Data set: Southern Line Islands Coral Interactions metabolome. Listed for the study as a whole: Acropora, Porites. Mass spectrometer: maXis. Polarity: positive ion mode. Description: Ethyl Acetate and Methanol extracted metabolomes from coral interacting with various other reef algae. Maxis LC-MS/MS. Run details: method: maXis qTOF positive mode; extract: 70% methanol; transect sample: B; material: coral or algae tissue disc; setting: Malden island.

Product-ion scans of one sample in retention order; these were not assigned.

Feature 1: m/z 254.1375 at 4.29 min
strong (>30%): 234.9532 143.1742 244.0805 150.9794 177.9855 217.9425 227.9088 240.8945 198.9211 83.0196 235.9651 216.9414 159.0897 184.9696 189.0412 252.1593 207.0377
medium (5-30%): 181.0602 208.1015 243.1020 212.9181 112.9646

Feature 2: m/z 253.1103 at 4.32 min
strong (>30%): 234.9469 198.9348 207.1580 123.0703 177.9142 200.9292 136.0725 157.1103 159.1048 185.9590 167.0673 155.1110 119.0869 100.9908 101.9591 204.9382 244.1304 191.0580 120.0902 233.9152 242.1690 251.2059

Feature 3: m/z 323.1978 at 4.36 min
strong (>30%): 208.1683 234.1859 307.1709 278.1681 150.0939 209.1730 306.1660 277.1909 279.2096 147.9745
medium (5-30%): 167.1035 109.0582 199.0014 188.1094 206.0882 224.0822 216.9654 140.0787 279.1835 162.0905 260.1676 95.0836

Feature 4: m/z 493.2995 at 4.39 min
strong (>30%): 493.3009 306.2067 336.1519
medium (5-30%): 219.1372 116.0677 223.0911 293.0594 385.2558 251.1302 263.1067 286.8609 398.2512 206.1138 380.1747 449.2781 110.0706 409.0474 202.9174 468.0012 449.0250 220.9411 201.1211

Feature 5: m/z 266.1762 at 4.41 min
strong (>30%): 266.1795 136.0762 181.0745 127.0094 138.0578 129.0972 136.9818 137.0820 182.0767 120.0793 221.1008 122.0616 158.0522 192.1379 181.9505 134.9463 246.9403 173.0444 194.0785 194.9205 203.9166 206.1572

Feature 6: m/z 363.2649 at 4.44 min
strong (>30%): 234.1810 130.0526 253.9356 158.9267 240.9533 300.8931 189.1700 273.0289 286.1400 138.0367 198.1319 180.0734 227.0953 224.9081 342.1189 264.1376 277.0293 150.0980 178.0945
medium (5-30%): 301.2488 192.1434 234.0796

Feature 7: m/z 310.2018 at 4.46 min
strong (>30%): 310.2039 122.0601 210.1259 292.1844 262.9130 248.1656 258.9151 212.1029 184.1558 262.8904 115.0557 196.1339 261.1636 123.0681 212.9588 239.1644 294.6971 180.0467 222.9127 228.0170 166.0861 238.1532

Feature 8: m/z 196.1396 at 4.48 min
strong (>30%): 174.9767 156.9643 120.9511 138.9622 136.0702 159.9822 127.0274 158.9216 123.0704 127.0050 106.9937 124.0127 152.0624 171.0483 176.1450 124.0726 137.0797
medium (5-30%): 133.0987 134.9442 157.0729 192.1324 194.1488

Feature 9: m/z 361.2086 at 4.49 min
strong (>30%): 234.1864 232.1704 130.0497 233.1776 131.0607
medium (5-30%): 205.1349 280.8886 314.8894 207.1581 243.8786 346.2396 123.0726 244.1802 116.0763 266.8747 359.2211 117.9666 144.0711 247.9485 317.1964 344.1804 188.0930

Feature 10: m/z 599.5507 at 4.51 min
strong (>30%): 599.5532 504.2917
medium (5-30%): 433.8962 420.8658 174.1512 553.7545 114.1099 533.2881 135.0022 288.1739 152.0576 345.0965 358.6633 127.0926 456.8914 217.1326 336.1450 525.7451 488.4187 273.0850 509.1752 159.0928

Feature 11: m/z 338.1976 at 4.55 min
strong (>30%): 208.1698 338.1963
medium (5-30%): 209.1729 123.0672 130.0690 142.0451 274.1808 290.1194 181.0654 224.8721 99.0441 294.9258 105.0550 249.8951 272.9102 145.0497 125.1010 131.0370 222.1113 231.8890 237.1956 278.1730

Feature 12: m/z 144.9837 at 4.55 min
strong (>30%): 103.9555 133.9840 122.0237 105.9556 104.0081 101.9269 119.0759 104.9428 130.9945
medium (5-30%): 111.9114 131.9575

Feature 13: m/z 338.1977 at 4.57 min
strong (>30%): 208.1691 338.1953
medium (5-30%): 209.1722 123.0675 336.1797 289.8959 162.9868 180.9531 144.9036 261.9102 296.9118
weak (<5%): 141.0413 154.0271 332.2079 138.0741 206.0537 246.0840 131.0424 137.0796 150.1003 208.2049 315.1507

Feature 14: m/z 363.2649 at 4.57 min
strong (>30%): 234.1852 318.2440
medium (5-30%): 235.1827 235.2110 242.1163 347.2067 321.2144 183.1578 209.0645 319.2466 130.0868 153.1096 176.1132 112.0716 113.0620 208.1848 277.0756 330.2094 233.1608 137.1102 279.2198 294.2053

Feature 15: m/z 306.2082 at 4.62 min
strong (>30%): 209.1795 306.2050 164.1092 140.0762 206.0908 261.7234 206.1541 234.1708 99.0580 234.2052 105.0734 225.1319 218.9368 284.1267 172.0978 234.9481 152.9348 234.1129 263.9078 260.2026 193.0742 198.9170

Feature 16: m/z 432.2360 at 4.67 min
strong (>30%): 329.1643 330.1683 388.2369 331.2259 256.1098 356.3376 343.1802 160.1057 185.1404 219.0637 322.9006 372.1652 197.0857 303.1381 144.1118
medium (5-30%): 140.1470 282.1043 179.0547 198.1825 302.1686 373.2141 275.2142

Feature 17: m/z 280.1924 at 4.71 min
strong (>30%): 280.1911 208.1693
medium (5-30%): 209.1728 164.1025 150.0930 123.0687 234.1894 99.0462 111.0941 76.9371 239.9657 247.1406 263.2197 109.0519 235.1924 191.1130 103.0210 137.0797 136.0749 195.0790 113.0009 165.1129

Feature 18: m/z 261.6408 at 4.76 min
strong (>30%): 236.9490 195.8999 215.1399 186.1464 219.0283 207.0378 173.1597 180.0601 134.1017 160.1132 212.9415 144.0043 199.0660 200.9321 232.9604 218.1425 201.8642 220.2199 148.0749 120.9774 171.1021 181.0710

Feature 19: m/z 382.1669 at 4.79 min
strong (>30%): 176.0384 309.8734 123.1168 195.1180 148.0418 289.1275 281.0991 255.1138 235.1529 204.1471 178.0627 271.1709 145.0475 272.1448 159.0785 219.0932 243.1551 323.1367 97.0676 293.9394 221.1217 298.9940

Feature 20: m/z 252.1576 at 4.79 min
strong (>30%): 234.9477 116.9422 127.0409 213.1217 159.1170 139.0700 232.9271 137.0845 157.0780 196.9404 153.0015 131.0859 164.9570 200.0642 137.0635 147.1211 166.9903 152.1042 183.9157 207.0408 119.0848 136.0100

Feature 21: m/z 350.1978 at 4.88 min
strong (>30%): 350.1938
medium (5-30%): 220.1687 260.1970 252.0824 306.2052 234.1802 222.1844 348.2517 337.8871 304.2336 148.9977 98.8837 123.0658 220.2284 247.1403 251.8211 116.0612 193.0962 201.1294 290.1329 236.2018 191.1431

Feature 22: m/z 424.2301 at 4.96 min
strong (>30%): 321.1679 127.0365 185.0978 352.1423 368.6718 289.0869 250.1159 328.6628 160.1133 391.8393 127.0881 260.2063 317.3917 194.0825 349.1533 225.1144 207.1010 223.9691 217.0561 419.7112 158.9946 201.0931

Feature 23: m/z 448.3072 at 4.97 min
strong (>30%): 347.1788 151.0260 149.0927 215.1487 359.2401 401.2159 133.1033 352.0375 184.0911 293.2368 297.2036 412.2944 146.0993 352.8707 115.0430 443.7814 197.9164 350.8733 171.1255 211.1475 231.0869 332.8723

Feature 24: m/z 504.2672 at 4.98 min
strong (>30%): 250.1787 133.0919 291.0901 442.9139 320.9614 46.0369 110.0707 199.1166 151.0114 193.0329 365.6512 392.0675 472.3088 221.0832 396.8387 302.1408 220.1815 457.8020 338.8981 417.1460 502.4651 279.1242

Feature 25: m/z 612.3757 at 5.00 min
strong (>30%): 612.3825 612.3763 292.0960 379.7130 251.1838 331.1061 610.3494 175.1294 498.3554 368.0717 129.1040
medium (5-30%): 457.8486 495.8527 379.1741 275.0980 543.2615 137.0564 187.0952 356.2096 387.9011 461.2448 291.0968

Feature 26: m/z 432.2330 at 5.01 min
strong (>30%): 329.1707 330.1696 244.1716 327.1475 128.0335
medium (5-30%): 259.1946 127.0311 220.0709 388.2372 345.1627 146.0992 331.1657 208.0958 137.0703 233.0362 188.0438 251.9824 294.1106 355.1465 187.0244 187.1129 145.0776

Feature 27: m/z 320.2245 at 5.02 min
strong (>30%): 206.1563 137.0843 136.0725 318.2068 221.9153 176.9409 286.0961 133.0757 187.0326 238.9277 230.9415 164.1118 175.1215 189.1124 90.9833 181.0720 320.2261 188.9345 194.0905 118.0682 144.0854 180.9450

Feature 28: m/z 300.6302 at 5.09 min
strong (>30%): 234.1256 252.1218 208.0760 131.0495 105.0756 282.1346 248.9715 210.1049 185.1080 276.0995 158.1275 255.1235 215.0175 232.0593 259.1392 186.1004 251.0138 163.0302 203.0566 231.0266 119.0002 157.1049

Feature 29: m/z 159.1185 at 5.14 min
strong (>30%): 128.0613 129.0703 91.0584 115.0562 124.9743 130.0858 143.0386 155.0714 117.9602 129.0385 133.9819 157.0854
medium (5-30%): 93.0164 117.0713 142.0809 130.0736 143.0743 116.0670 130.0813 106.9629

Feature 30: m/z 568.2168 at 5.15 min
strong (>30%): 568.2128 343.2116 510.2815 250.8528 293.2300 308.0402
medium (5-30%): 148.0616 566.3583 185.1160 442.2482 289.1747 249.1001 283.0779 392.2016 364.8372 516.0926 303.2039 154.0520 304.2201 145.0619 181.1273 231.1020

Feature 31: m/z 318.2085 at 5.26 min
strong (>30%): 194.0811 318.2066 181.0738
medium (5-30%): 208.0984 195.0838 167.0604 137.0829 122.0606 234.1839 303.1493 274.2231 117.0715 236.0478 239.1525 136.0847 139.0695 150.0885 217.9838 180.0673 125.0789 200.1260 109.0499

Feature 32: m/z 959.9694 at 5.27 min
strong (>30%): 868.9440 699.9628 702.4083 118.9741
medium (5-30%): 279.0935 815.6588 884.6260 313.0206 623.8325 622.3271 781.3148 897.6136 265.1772 743.8994 770.9241 489.1836 803.4780 821.3358 904.0052 428.1939 429.1623 431.1106

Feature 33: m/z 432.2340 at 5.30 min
strong (>30%): 329.1687
medium (5-30%): 330.1736 355.1478 244.1691 311.1568 327.1497 301.1779 389.2452 331.1679 388.2404 302.1840 231.0598 113.0145 215.0674 105.0696 345.1647 129.0717 189.0469 127.0317 191.0638 235.1112 287.1559

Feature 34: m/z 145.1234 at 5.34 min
strong (>30%): 103.9584 129.0692 128.0749 105.9587
medium (5-30%): 115.0536 123.9640 101.9531

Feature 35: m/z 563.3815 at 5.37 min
strong (>30%): 563.3768
medium (5-30%): 106.9135 127.0409 173.0838 219.0990 358.9083 379.1783 184.0686 271.1348 478.2142 282.9842 266.1698 140.0787 282.8625 153.0605 293.0937 305.1617 413.2771 399.9254 284.0801 328.1613 373.0180

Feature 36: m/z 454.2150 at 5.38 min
strong (>30%): 380.1766 367.1454 389.8599 352.8596 221.0785 264.1313 230.1077 157.1054 260.1003 277.0891 186.1003 324.8563 250.1882 430.2638 160.1233 255.0884 197.0829 210.0500 334.2101 254.1737 319.0389 116.0721

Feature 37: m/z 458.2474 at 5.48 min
strong (>30%): 355.1839 327.1483 414.2662 187.1005 174.9397 119.0894 203.0675 264.1340 234.1859 92.8935 217.0823 434.8079 142.0807 197.1161 269.1715 291.1049 208.8284 271.1900 345.3694 417.2388 429.1160 442.2558

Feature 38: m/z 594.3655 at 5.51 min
strong (>30%): 594.3591 258.0785 432.0982 315.1365 271.1377
medium (5-30%): 401.2275 112.9900 373.2137 510.0730 357.1623 405.0959 119.0846 150.0686 259.9138 474.8508 178.1023 306.1565 307.1647 390.9487 462.0785 204.1724 361.1752

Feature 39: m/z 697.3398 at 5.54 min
strong (>30%): 697.3447
medium (5-30%): 695.3333 613.3133 324.3112 549.3185 158.0948 281.1089 491.9649 416.2563 307.1466 535.3351 597.6810 659.8047 125.0589 277.1122 539.8066 279.0967 565.0281 267.1154 451.2632 408.2148 437.2036

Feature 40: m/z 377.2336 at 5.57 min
strong (>30%): 103.0575 232.1675 255.0980 311.2484 233.1794 285.0605 95.0875 242.1538 116.0593 178.2089 121.1045 165.0516 301.1385 328.1073 177.1265 317.2534 161.0136 98.8522 235.1315 265.1091 291.0862 236.1948

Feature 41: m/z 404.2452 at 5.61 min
strong (>30%): 404.2410 121.1065 260.2023 91.0555 177.9138 47.9551 164.9722 248.8580 319.1488 395.4123 197.0967 271.1411 263.1316 269.1489 388.2186 194.0933 220.1636 341.8685 171.0134 187.0329 364.8255 266.1598

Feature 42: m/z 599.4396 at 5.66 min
strong (>30%): 117.0903 176.1502 279.0941 184.0802 386.1900 306.3586 585.9828 164.9236 228.1553 259.1348 348.8628 435.2359 192.1324 261.1990 554.2271 263.0712 596.2704 165.0924 348.9149 552.2983 556.2906
medium (5-30%): 195.1067

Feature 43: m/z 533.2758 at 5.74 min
strong (>30%): 533.2720
medium (5-30%): 279.0944 184.0708 345.0781 357.1573 140.1429 163.1090 279.1704 182.9911 504.8328 279.1239 317.2534 328.1038 135.9938 142.0811 293.1280 488.3290 530.3004 269.1330 277.1527 282.1078 289.1519

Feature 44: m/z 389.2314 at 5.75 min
strong (>30%): 279.0960 228.0624 283.6979 331.1790 131.0085 213.0608 276.1326 170.0754 189.0717 214.9766 65.9325 133.0598 166.0991 313.1651 121.1001 166.0324 158.9971 272.1584 217.1004 283.0446 387.2708 149.0298

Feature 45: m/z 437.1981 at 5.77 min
strong (>30%): 437.1930 331.1820 390.2411
medium (5-30%): 368.1712 226.1756 116.0292 243.1830 272.1845 385.2794 322.9148 238.1349 363.2347 160.0226 248.1398 176.0579 184.0641 228.0532 251.0767 313.1790 187.0273 393.2192 160.0629

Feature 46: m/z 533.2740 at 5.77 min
strong (>30%): 533.2692 184.0728
medium (5-30%): 171.0292 349.1159 356.1459 279.0969 183.0422 297.1385 269.1165 405.0963 246.0187 299.0964 474.2746 279.1799 331.1642 139.0042 301.1384 373.2217 243.1209 291.0946 295.2135 488.3077

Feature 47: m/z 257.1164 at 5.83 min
strong (>30%): 133.0894 157.1053 117.0719 128.0658 114.9597 105.0724 143.1004 211.1156 248.0769 91.0916 133.0114 144.9994 160.1131 107.0863 202.0281 215.1018 115.0556 145.1001 167.0879 206.8974 232.0559 236.9322

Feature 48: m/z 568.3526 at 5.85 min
strong (>30%): 361.2083 117.9644 319.1168 370.9908 143.0052 357.1605 252.1657 171.0004 333.6605 408.2587 181.0414 175.0109 362.2223 121.1021 229.0279 305.7701 184.0667 233.0089 291.1507 221.0830 306.1740 398.1081

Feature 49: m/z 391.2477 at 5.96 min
strong (>30%): 149.0244 389.2551 317.2212 211.1070 309.0610 158.9969 331.0808 161.9366 209.1467 112.9892 235.1008 205.0922 215.0406 377.0611 197.7791 244.9303 242.1938 287.9879 143.0267 146.9931 174.9873 231.9317

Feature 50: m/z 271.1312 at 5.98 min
strong (>30%): 119.0846 117.0715 105.0733 172.1108 247.1184 170.9639 107.9034 129.0677 132.0033 223.0760 127.0475 193.1184 213.0748 185.0638 116.0634 155.0340 126.9600 159.1248 171.0602 199.0770 232.9905 160.0929

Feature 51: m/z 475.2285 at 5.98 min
strong (>30%): 357.1514 357.6583
medium (5-30%): 358.1563 358.6653 348.1512 119.0846 293.0694 429.2759 354.8846 356.6715 276.1334 248.1166 366.1723 447.1372 452.3922 409.1075 414.0416 383.6828 267.1281 291.1848 473.4132 239.1632

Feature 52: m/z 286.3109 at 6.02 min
strong (>30%): 117.0706 173.0703 185.1158 119.0890 128.0612 141.0696 131.0016 284.2340 132.0742 187.0325 236.8831 155.0707 179.0811 120.0814
medium (5-30%): 131.0858 133.0619 241.0953 129.0771 138.9618 201.0194 145.1025 203.0704

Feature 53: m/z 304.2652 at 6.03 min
strong (>30%): 234.1836
medium (5-30%): 304.2663 235.1911 174.1378 192.1378 105.0663 185.0698 124.0104 175.0345 203.0759 210.9709 128.0658 141.0663 157.0578 189.0686 269.0345 77.9301 234.2287 285.1743 168.0927 209.9892 229.9384

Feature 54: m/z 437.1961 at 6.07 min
strong (>30%): 437.1936
medium (5-30%): 303.1288 52.0366 293.0584 304.1242
weak (<5%): 391.6617 156.0295 399.7143 139.1122 146.1089 358.1732 119.0847 229.0371 306.1637 323.1759 203.0366 207.0292 143.1005 289.1003 413.2082 347.2070 134.0326

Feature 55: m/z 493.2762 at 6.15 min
strong (>30%): 257.1152 258.1174
medium (5-30%): 291.0880 405.2598 271.1311 105.0700 104.1038 259.1297 234.1040 199.0828 348.1013 257.1622 261.1491 220.2169 80.0545 131.0972 210.0759 173.0942 91.0555 234.0522 466.3326 349.1678

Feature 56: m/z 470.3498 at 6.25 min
strong (>30%): 236.1482 470.3502
medium (5-30%): 119.0856 131.0882 135.1214 452.3406 135.0796 179.0868 129.0730 180.0923 97.0303 141.0690 117.0692 157.0980 236.1826 123.0749 115.0516 193.0965 293.1211 128.0615 137.0938 144.1019

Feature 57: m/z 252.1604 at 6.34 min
strong (>30%): 203.0792 115.0550 105.0102 121.1022 152.0624 116.0614 198.0872 131.0835 137.0984 194.0380 112.9922 105.0694 196.9683 114.9726 110.9745 154.0717 227.0444 142.0786 195.0457 120.0379 158.0673
medium (5-30%): 91.0537

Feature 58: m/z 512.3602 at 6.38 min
strong (>30%): 512.3575 104.1073
medium (5-30%): 132.1018 252.1405 184.0730 265.1387 271.1288 301.1107 267.1177 186.0595 155.0441 339.2829 265.1835 431.2881 167.0700 261.0768 134.1086 146.9859 243.2916 342.0343 317.1539 131.0858

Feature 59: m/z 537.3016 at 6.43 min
strong (>30%): 537.3054 289.1540 271.1298
medium (5-30%): 290.1579 301.1736 286.3112 281.1148 140.0717 347.1441 233.0901 236.1479 233.9337 207.0866 158.0398 258.2783 273.1364 504.3006 178.1105 132.1061 106.0674 263.0940 504.3676

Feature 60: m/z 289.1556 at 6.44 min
strong (>30%): 115.0653 137.0076 250.8688 129.0725 237.1104 145.0285 139.0818 163.1523 164.0764 149.1341 150.9602 243.1056 53.0146 243.0591 250.1915 131.0907 209.0936 217.1562 219.0639 154.0719 244.1619 248.0207

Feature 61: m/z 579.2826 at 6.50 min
strong (>30%): 353.2623 354.2704 271.1320 331.1836 329.2121
medium (5-30%): 577.2993 305.0570 104.1126 230.9948 335.1964 342.2107 332.1857 240.1136 337.2583 220.1842 266.9981 333.1856 343.2182 117.0884 277.1119 297.1484 317.1500

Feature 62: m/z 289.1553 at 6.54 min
strong (>30%): 184.0699 249.1754 131.0798 136.9331 158.9996 150.0640 233.1673 124.0395 140.1424 105.0738 117.0671 119.0240 171.1178 201.0254 120.9622 241.0741 108.0898 171.0788 269.1069 111.0397 250.1866 91.0527

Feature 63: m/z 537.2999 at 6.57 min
strong (>30%): 289.1534 537.3032 271.1320
medium (5-30%): 233.0906 290.1579 272.1341 177.0294 104.1076 281.1239 307.1637 319.1152
weak (<5%): 216.1015
